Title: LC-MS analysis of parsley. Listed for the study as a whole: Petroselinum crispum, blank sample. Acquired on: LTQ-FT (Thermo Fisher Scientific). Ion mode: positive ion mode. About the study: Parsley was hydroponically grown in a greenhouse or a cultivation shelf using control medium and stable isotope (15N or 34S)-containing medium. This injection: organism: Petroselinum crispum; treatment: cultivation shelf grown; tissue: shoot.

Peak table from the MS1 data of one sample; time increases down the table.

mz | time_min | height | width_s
538.1403 | 44.93 | 3.9e4 | 14
903.3139 | 44.96 | 1.4e5 | 16
573.1665 | 44.96 | 7.6e4 | 17
739.2661 | 44.96 | 6.3e4 | 16
846.0715 | 44.96 | 4.9e4 | 60
1343.8780 | 44.96 | 4.0e4 | 11
460.7283 | 44.96 | 3.9e4 | 31
614.3043 | 44.99 | 1.3e5 | 20
964.8260 | 44.99 | 1.2e5 | 63
552.8755 | 44.99 | 1.1e5 | 18
1382.1319 | 44.99 | 6.1e4 | 26
394.9133 | 44.99 | 4.6e4 | 24
691.0920 | 45.02 | 1.2e5 | 20
962.2453 | 45.02 | 1.1e5 | 63
994.2054 | 45.02 | 1.0e5 | 18
1353.3964 | 45.02 | 8.4e4 | 17
271.0813 | 45.02 | 8.4e4 | 10
673.2216 | 45.02 | 7.6e4 | 62
502.6149 | 45.02 | 7.1e4 | 24
789.8176 | 45.02 | 6.9e4 | 14
965.2524 | 45.02 | 6.7e4 | 18
1189.3475 | 45.02 | 6.1e4 | 17
613.6918 | 45.02 | 6.0e4 | 58
595.1872 | 45.02 | 5.8e4 | 15
1105.7233 | 45.02 | 5.3e4 | 14
409.1489 | 45.02 | 5.2e4 | 7
518.0906 | 45.02 | 5.1e4 | 60
525.0694 | 45.02 | 5.1e4 | 25
966.1211 | 45.02 | 4.9e4 | 62
1370.4221 | 45.02 | 4.7e4 | 19
671.9641 | 45.02 | 3.9e4 | 60
631.2087 | 45.05 | 1.0e5 | 17
1411.4382 | 45.05 | 6.1e4 | 15
519.5870 | 45.05 | 4.4e4 | 60
751.7721 | 45.05 | 4.0e4 | 62
480.4919 | 45.05 | 4.0e4 | 58
941.2484 | 45.08 | 9.1e4 | 18
1137.2954 | 45.08 | 9.1e4 | 15
493.1319 | 45.08 | 6.8e4 | 25
748.6437 | 45.08 | 6.8e4 | 62
667.1289 | 45.08 | 6.6e4 | 13
563.8348 | 45.08 | 5.9e4 | 62
979.2497 | 45.08 | 5.8e4 | 19
532.2027 | 45.08 | 4.4e4 | 22
921.4444 | 45.08 | 4.4e4 | 14
1247.3907 | 45.08 | 4.1e4 | 14
509.1059 | 45.11 | 1.1e5 | 25
473.1534 | 45.11 | 6.2e4 | 18
483.7220 | 45.11 | 4.7e4 | 58
995.2115 | 45.13 | 1.2e5 | 18
409.1494 | 45.13 | 1.0e5 | 11
789.8094 | 45.13 | 6.4e4 | 24
963.2769 | 45.13 | 5.2e4 | 17
879.2942 | 45.13 | 4.5e4 | 8
902.2845 | 45.13 | 4.4e4 | 24
1231.3025 | 45.21 | 8.5e4 | 8
552.8519 | 45.21 | 5.2e4 | 11
789.7911 | 45.21 | 4.8e4 | 7
552.8905 | 45.24 | 1.1e5 | 11
691.1107 | 45.24 | 9.4e4 | 11
1120.6119 | 45.24 | 8.3e4 | 67
1127.6362 | 45.24 | 6.6e4 | 67
1122.3596 | 45.24 | 5.8e4 | 72
1035.2449 | 45.24 | 4.8e4 | 8
1125.8716 | 45.24 | 4.8e4 | 67
614.3210 | 45.27 | 1.1e5 | 21
1124.1131 | 45.27 | 7.3e4 | 69
1171.3544 | 45.27 | 4.7e4 | 13
1105.7404 | 45.27 | 4.4e4 | 20
502.6291 | 45.30 | 6.7e4 | 39
997.3203 | 45.30 | 5.5e4 | 15
394.9261 | 45.30 | 4.4e4 | 27
691.1036 | 45.32 | 9.7e4 | 30
415.1601 | 45.32 | 6.3e4 | 20
614.2975 | 45.35 | 6.5e4 | 7
566.1297 | 45.35 | 4.7e4 | 32
552.8831 | 45.38 | 9.8e4 | 21
552.8961 | 45.38 | 4.6e4 | 17
113.0334 | 45.38 | 4.3e4 | 10
614.3134 | 45.40 | 1.1e5 | 22
502.6214 | 45.40 | 6.6e4 | 29
1411.3817 | 45.40 | 6.4e4 | 18
1382.1564 | 45.40 | 5.2e4 | 20
434.1742 | 45.40 | 4.3e4 | 8
671.2557 | 45.40 | 4.1e4 | 27
614.3029 | 45.43 | 1.1e5 | 17
552.8744 | 45.43 | 9.8e4 | 17
691.0923 | 45.43 | 9.4e4 | 26
1129.1877 | 45.46 | 5.3e4 | 27
113.0334 | 45.46 | 4.2e4 | 14
921.4532 | 45.46 | 4.1e4 | 29
703.3952 | 45.49 | 4.9e4 | 10
1105.6907 | 45.49 | 4.7e4 | 17
614.2882 | 45.54 | 1.1e5 | 11
502.6144 | 45.54 | 5.8e4 | 20
691.0663 | 45.57 | 9.4e4 | 12
552.8591 | 45.57 | 9.0e4 | 11
789.7862 | 45.57 | 5.8e4 | 11
981.3255 | 45.63 | 8.5e4 | 12
614.3222 | 45.63 | 7.2e4 | 10
